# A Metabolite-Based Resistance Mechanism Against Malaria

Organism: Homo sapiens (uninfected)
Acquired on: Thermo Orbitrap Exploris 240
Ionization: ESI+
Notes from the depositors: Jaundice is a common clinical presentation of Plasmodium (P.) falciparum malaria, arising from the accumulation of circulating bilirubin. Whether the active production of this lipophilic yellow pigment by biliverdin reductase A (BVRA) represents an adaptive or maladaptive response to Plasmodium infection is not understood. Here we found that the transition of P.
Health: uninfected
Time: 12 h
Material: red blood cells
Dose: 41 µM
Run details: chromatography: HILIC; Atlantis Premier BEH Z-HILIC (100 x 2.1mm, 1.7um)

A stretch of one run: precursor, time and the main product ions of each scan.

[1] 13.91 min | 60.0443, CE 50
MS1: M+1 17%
{"m_z": [42.0338, 43.0178, 60.0444], "rel": [3, 37, 100]}

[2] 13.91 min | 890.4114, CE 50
{"m_z": [422.0022, 654.3616], "rel": [61, 100]}

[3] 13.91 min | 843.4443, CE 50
{"m_z": [587.9092], "rel": [100]}

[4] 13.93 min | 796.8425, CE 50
{"m_z": [793.1498, 794.6940], "rel": [86, 100]}

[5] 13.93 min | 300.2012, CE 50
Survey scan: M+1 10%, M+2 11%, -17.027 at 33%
{"m_z": [96.5683, 131.2638, 180.2303, 228.4216], "rel": [75, 67, 80, 100]}

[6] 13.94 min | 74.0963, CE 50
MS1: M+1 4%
{"m_z": [46.0651, 74.0964], "rel": [11, 100]}

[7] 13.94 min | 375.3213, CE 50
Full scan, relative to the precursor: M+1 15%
{"m_z": [68.9068, 71.4809, 126.2732, 147.7136, 284.8931], "rel": [96, 97, 88, 100, 87]}

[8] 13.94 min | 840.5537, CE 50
{"m_z": [110.0712, 120.0813, 129.1027, 169.7984, 196.0293, 492.8774, 734.9386], "rel": [100, 28, 28, 10, 8, 8, 9]}

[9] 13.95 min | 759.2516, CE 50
{"m_z": [84.0807, 86.0966, 110.0712, 120.0816, 128.0061, 224.8494, 228.1822, 492.9931], "rel": [36, 52, 100, 40, 31, 31, 33, 31]}

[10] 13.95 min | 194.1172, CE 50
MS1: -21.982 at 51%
{"m_z": [58.0652, 98.9324, 107.0495, 135.0443, 194.1172], "rel": [36, 8, 25, 100, 87]}

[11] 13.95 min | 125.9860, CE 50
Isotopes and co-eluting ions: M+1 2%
{"m_z": [59.7735, 84.9605, 108.0447], "rel": [27, 45, 100]}

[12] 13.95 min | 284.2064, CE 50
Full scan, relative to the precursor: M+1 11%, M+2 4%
{"m_z": [68.0030, 72.7602, 224.1716, 281.8071], "rel": [94, 83, 90, 100]}

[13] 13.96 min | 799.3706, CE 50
{"m_z": [415.9654, 426.2208, 435.4105, 477.4633, 531.0865, 543.3658, 555.4345, 571.9602, 584.5670, 601.8702, 619.7864, 641.5956, 678.3427, 760.7614], "rel": [88, 88, 100, 89, 97, 88, 98, 86, 97, 95, 89, 84, 92, 92]}

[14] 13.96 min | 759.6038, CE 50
{"m_z": [84.0808, 110.0714, 120.0811, 199.2220], "rel": [75, 100, 33, 33]}

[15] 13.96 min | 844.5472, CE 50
{"m_z": [110.0718, 129.1027, 631.0692, 660.7424], "rel": [100, 32, 31, 31]}

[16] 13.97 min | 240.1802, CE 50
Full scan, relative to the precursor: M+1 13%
{"m_z": [56.2991, 59.9865, 102.2458, 116.2749, 228.4291], "rel": [72, 72, 76, 80, 100]}

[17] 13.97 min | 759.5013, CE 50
{"m_z": [84.0808, 86.0964, 110.0715, 123.9219, 129.1030, 311.7507], "rel": [64, 61, 100, 30, 42, 33]}

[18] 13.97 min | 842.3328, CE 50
{"m_z": [93.0451, 110.0713, 120.0811, 129.1015], "rel": [14, 100, 25, 12]}

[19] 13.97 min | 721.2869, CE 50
{"m_z": [84.0807, 110.0715, 113.9431, 186.8704, 192.8676, 206.7747], "rel": [79, 100, 31, 31, 33, 33]}

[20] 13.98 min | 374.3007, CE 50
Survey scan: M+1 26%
{"m_z": [67.6112, 94.0311, 128.9993], "rel": [90, 100, 97]}

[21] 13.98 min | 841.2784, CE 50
{"m_z": [467.1878, 619.1714, 654.3534, 767.4495, 822.3892], "rel": [65, 68, 75, 100, 71]}

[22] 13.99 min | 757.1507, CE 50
{"m_z": [495.9246, 754.5338], "rel": [69, 100]}

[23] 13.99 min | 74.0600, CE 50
{"m_z": [46.0651, 74.0603], "rel": [100, 11]}

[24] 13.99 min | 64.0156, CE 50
{"m_z": [49.8309, 49.8688], "rel": [97, 100]}

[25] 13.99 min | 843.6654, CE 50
{"m_z": [110.0714, 120.0810, 129.1024, 232.8552], "rel": [100, 44, 27, 10]}

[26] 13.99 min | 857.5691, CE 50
{"m_z": [110.0709, 129.1026, 300.0288, 395.4505, 680.9913], "rel": [100, 77, 44, 36, 38]}

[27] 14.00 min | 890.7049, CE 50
{"m_z": [427.7340, 448.2756, 654.3600, 739.5532, 767.4404, 795.4272, 812.1707, 857.4601], "rel": [64, 61, 100, 74, 94, 81, 70, 77]}

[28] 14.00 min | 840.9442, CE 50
{"m_z": [553.3030, 589.3460, 654.3601, 749.4516, 823.8389, 837.8912], "rel": [76, 64, 75, 88, 74, 100]}

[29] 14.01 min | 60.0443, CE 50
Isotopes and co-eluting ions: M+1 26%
{"m_z": [42.0338, 43.0178, 60.0444], "rel": [2, 36, 100]}

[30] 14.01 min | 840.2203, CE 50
{"m_z": [90.3118, 95.3843, 110.0715, 555.8316, 648.9702], "rel": [27, 29, 100, 26, 26]}

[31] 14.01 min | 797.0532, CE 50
{"m_z": [477.3232, 767.4481], "rel": [65, 100]}

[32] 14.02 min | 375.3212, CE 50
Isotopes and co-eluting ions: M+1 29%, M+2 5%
{"m_z": [64.7279, 76.2213, 131.5274, 352.2945], "rel": [79, 100, 81, 91]}

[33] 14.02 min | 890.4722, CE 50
{"m_z": [553.3115, 629.3322, 637.3256, 654.3578, 692.6406, 767.4426, 854.4786], "rel": [93, 84, 81, 100, 94, 89, 100]}

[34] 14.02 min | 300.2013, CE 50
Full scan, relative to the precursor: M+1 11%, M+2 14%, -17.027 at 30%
{"m_z": [52.7517, 81.4667, 96.3138, 129.2454], "rel": [100, 91, 91, 97]}

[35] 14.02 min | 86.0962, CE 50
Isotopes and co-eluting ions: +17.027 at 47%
{"m_z": [44.0496, 86.0965], "rel": [25, 100]}

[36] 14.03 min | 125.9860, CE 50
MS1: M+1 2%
{"m_z": [84.9598, 85.0410, 85.9922, 108.0446], "rel": [44, 28, 31, 100]}

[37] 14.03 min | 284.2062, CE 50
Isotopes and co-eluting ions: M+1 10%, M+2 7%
{"m_z": [62.7245, 67.1089], "rel": [100, 99]}

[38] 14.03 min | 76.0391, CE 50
{"m_z": [76.0395], "rel": [100]}

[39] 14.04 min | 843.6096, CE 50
{"m_z": [408.3817, 417.0213, 428.6765, 553.3680, 733.6173], "rel": [98, 92, 100, 94, 84]}

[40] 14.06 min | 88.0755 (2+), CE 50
{"m_z": [43.0179, 43.6250, 48.0699, 53.8088, 61.1549, 70.0652, 71.0492, 75.9763, 88.0756, 91.8445, 106.5895, 117.2211, 124.1274, 154.4817], "rel": [21, 9, 8, 9, 8, 45, 11, 7, 100, 10, 8, 9, 7, 8]}

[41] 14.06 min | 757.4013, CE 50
{"m_z": [700.7159], "rel": [100]}

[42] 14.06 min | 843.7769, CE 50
{"m_z": [581.9125], "rel": [100]}

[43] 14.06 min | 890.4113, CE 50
{"m_z": [467.1876, 612.3801, 654.3641, 767.4424], "rel": [51, 45, 98, 100]}

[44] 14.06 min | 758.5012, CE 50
{"m_z": [84.0815, 86.0962, 110.0718, 120.0803, 149.0452, 350.2430], "rel": [77, 84, 90, 100, 81, 77]}

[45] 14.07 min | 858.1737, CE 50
{"m_z": [110.0715, 114.3620, 228.4341, 248.6882, 295.5411, 473.1127], "rel": [100, 26, 29, 23, 27, 22]}

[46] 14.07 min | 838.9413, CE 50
{"m_z": [95.9770, 99.0344, 131.0080, 148.1305, 170.9799, 172.2247, 343.8960, 373.1294, 410.0317, 426.3569, 540.6201, 677.1878, 763.5094, 802.8931], "rel": [92, 87, 94, 93, 92, 90, 89, 87, 96, 88, 90, 100, 96, 90]}

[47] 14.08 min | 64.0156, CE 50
{"m_z": [58.1345, 58.4459], "rel": [93, 100]}

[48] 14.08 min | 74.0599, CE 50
{"m_z": [46.0651, 74.0602], "rel": [100, 9]}

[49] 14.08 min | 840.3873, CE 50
{"m_z": [110.0710, 120.0811, 129.1026, 219.0916], "rel": [100, 24, 36, 11]}

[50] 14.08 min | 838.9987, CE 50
{"m_z": [124.1226, 154.1114, 511.9186], "rel": [93, 99, 100]}

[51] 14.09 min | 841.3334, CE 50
{"m_z": [467.1919, 524.2557, 654.3711, 695.3619, 767.4461, 768.4509], "rel": [60, 40, 83, 42, 100, 54]}

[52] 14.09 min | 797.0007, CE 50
{"m_z": [726.3846, 747.0288], "rel": [100, 98]}

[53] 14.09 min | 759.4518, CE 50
{"m_z": [84.0808, 86.0964, 110.0709, 315.9692], "rel": [65, 46, 100, 16]}

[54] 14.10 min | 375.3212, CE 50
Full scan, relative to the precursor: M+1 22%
{"m_z": [113.9943, 135.9546, 146.8413, 203.9865], "rel": [76, 78, 100, 80]}

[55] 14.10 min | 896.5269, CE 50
{"m_z": [428.7778, 507.5787, 562.1429, 848.3248], "rel": [100, 94, 93, 96]}

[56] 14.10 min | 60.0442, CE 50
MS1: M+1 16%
{"m_z": [40.8243, 42.0337, 43.0178, 60.0443], "rel": [1, 2, 40, 100]}

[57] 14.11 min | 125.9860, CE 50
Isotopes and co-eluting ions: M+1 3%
{"m_z": [43.3177, 43.8209, 44.2980, 55.6581, 56.8007, 65.8475, 68.3931, 72.3947, 84.9596, 108.0444, 110.7421, 115.5734], "rel": [25, 25, 23, 24, 22, 24, 23, 26, 41, 100, 24, 21]}

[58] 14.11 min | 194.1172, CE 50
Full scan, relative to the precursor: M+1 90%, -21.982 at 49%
{"m_z": [58.0651, 107.0494, 135.0442, 194.1174], "rel": [24, 11, 100, 48]}

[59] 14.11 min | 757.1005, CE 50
{"m_z": [921.5877, 1066.0403], "rel": [97, 100]}

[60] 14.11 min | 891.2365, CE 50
{"m_z": [415.2806, 637.3422, 654.3559, 767.4394, 768.4510, 887.1764, 888.1226], "rel": [49, 53, 96, 100, 63, 55, 58]}

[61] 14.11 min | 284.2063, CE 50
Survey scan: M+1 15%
{"m_z": [67.6763, 70.8944, 71.5823, 88.6209, 91.3975, 103.5340], "rel": [92, 85, 98, 100, 100, 88]}

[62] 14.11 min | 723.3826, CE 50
{"m_z": [86.0965, 110.0715, 156.8104, 180.1492, 247.1407], "rel": [63, 100, 42, 38, 40]}

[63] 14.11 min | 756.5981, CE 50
{"m_z": [84.0808, 86.0962, 110.0717, 120.0807, 249.2152], "rel": [67, 38, 100, 55, 33]}

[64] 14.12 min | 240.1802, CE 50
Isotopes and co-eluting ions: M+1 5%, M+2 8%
{"m_z": [54.9718, 69.3300, 83.4639, 102.5787, 160.8761, 181.4705], "rel": [87, 79, 77, 100, 85, 86]}

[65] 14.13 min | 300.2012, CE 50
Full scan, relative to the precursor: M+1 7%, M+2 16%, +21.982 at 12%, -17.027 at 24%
{"m_z": [72.1496, 91.6016, 110.3098], "rel": [94, 89, 100]}

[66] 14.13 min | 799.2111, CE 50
{"m_z": [401.1646, 405.5558, 426.2097, 432.1634, 520.7231, 537.1912, 608.8513, 638.3475, 654.3552, 662.1679, 723.1121, 730.5021, 735.1962, 751.9923], "rel": [82, 95, 83, 80, 82, 85, 83, 81, 85, 81, 92, 84, 100, 85]}

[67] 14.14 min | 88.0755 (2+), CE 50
{"m_z": [43.0179, 55.9799, 70.0651, 71.0491, 88.0756, 112.2634, 134.7911, 157.6424, 161.3889, 171.2598], "rel": [23, 8, 54, 12, 100, 8, 8, 9, 8, 7]}

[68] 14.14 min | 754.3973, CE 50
{"m_z": [228.4291, 298.5993, 347.6933, 718.6633], "rel": [100, 62, 60, 66]}

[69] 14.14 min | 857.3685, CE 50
{"m_z": [418.1967], "rel": [100]}

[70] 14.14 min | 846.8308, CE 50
{"m_z": [99.6529, 110.0711, 120.0809, 129.1024, 228.4336], "rel": [14, 100, 35, 42, 15]}

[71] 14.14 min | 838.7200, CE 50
{"m_z": [94.1330, 97.0108, 109.9615, 209.2008, 298.0910, 571.8829], "rel": [100, 85, 95, 92, 87, 98]}

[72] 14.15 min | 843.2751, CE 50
{"m_z": [110.0713, 120.0808, 129.1024, 179.0940], "rel": [100, 33, 23, 9]}

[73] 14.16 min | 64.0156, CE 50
{"m_z": [41.6865, 46.2511, 53.3229], "rel": [93, 100, 84]}

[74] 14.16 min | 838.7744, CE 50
{"m_z": [94.9565, 94.9780, 189.0846, 434.3603, 633.5750], "rel": [87, 100, 88, 89, 93]}

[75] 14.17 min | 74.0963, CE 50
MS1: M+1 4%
{"m_z": [46.0651, 74.0964], "rel": [10, 100]}

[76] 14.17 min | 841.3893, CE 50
{"m_z": [419.5586, 449.2518, 461.1848, 467.1859, 475.2675, 477.2685, 524.2458, 553.3100, 606.3860, 654.3575, 679.3440, 680.8146, 700.4263, 767.4426], "rel": [38, 38, 37, 46, 37, 39, 37, 47, 37, 96, 42, 40, 43, 100]}

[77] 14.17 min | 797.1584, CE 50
{"m_z": [410.2228, 538.2205, 553.3115, 654.3547], "rel": [64, 66, 74, 100]}

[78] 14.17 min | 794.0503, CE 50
{"m_z": [84.5319, 97.5563, 103.2928, 277.4652, 302.1017, 450.9806, 522.2728], "rel": [80, 91, 94, 94, 91, 91, 100]}

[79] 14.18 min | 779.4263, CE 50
{"m_z": [1062.9130, 3000.6956], "rel": [85, 100]}

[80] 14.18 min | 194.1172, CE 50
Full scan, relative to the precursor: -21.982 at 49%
{"m_z": [58.0651, 107.0494, 135.0437, 168.8740, 194.1169], "rel": [31, 21, 100, 12, 85]}

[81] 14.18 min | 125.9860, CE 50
{"m_z": [50.9962, 61.0428, 84.9600, 108.0445], "rel": [38, 33, 100, 82]}

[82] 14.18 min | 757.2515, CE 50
{"m_z": [1554.8042, 2321.5461, 4731.8857], "rel": [72, 67, 100]}

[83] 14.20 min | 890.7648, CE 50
{"m_z": [467.1880, 497.2119, 553.3143, 654.3568, 655.3614, 749.4452, 767.4468, 820.4756], "rel": [45, 36, 52, 82, 54, 65, 100, 43]}

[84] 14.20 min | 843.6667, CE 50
{"m_z": [623.2272, 786.8723], "rel": [100, 88]}

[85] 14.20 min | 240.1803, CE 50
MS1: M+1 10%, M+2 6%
{"m_z": [51.8295, 53.6069, 72.6399, 94.1969, 111.7085, 126.4143, 130.9933], "rel": [100, 94, 99, 86, 98, 90, 95]}

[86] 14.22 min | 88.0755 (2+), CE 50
{"m_z": [43.0178, 51.7396, 70.0652, 82.8921, 84.8123, 88.0756, 107.5614, 173.3608], "rel": [24, 8, 45, 8, 9, 100, 8, 8]}

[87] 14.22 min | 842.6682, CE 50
{"m_z": [110.0712, 120.0810, 129.1023, 136.0764], "rel": [100, 21, 22, 9]}

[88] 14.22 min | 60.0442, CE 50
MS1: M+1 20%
{"m_z": [42.0338, 43.0178, 50.0040, 60.0444], "rel": [2, 34, 1, 100]}

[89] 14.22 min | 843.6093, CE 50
{"m_z": [515.0704, 534.4941], "rel": [100, 93]}

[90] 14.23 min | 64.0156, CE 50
{"m_z": [59.3043], "rel": [100]}

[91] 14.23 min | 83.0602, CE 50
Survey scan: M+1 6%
{"m_z": [42.0338, 83.0601], "rel": [100, 27]}
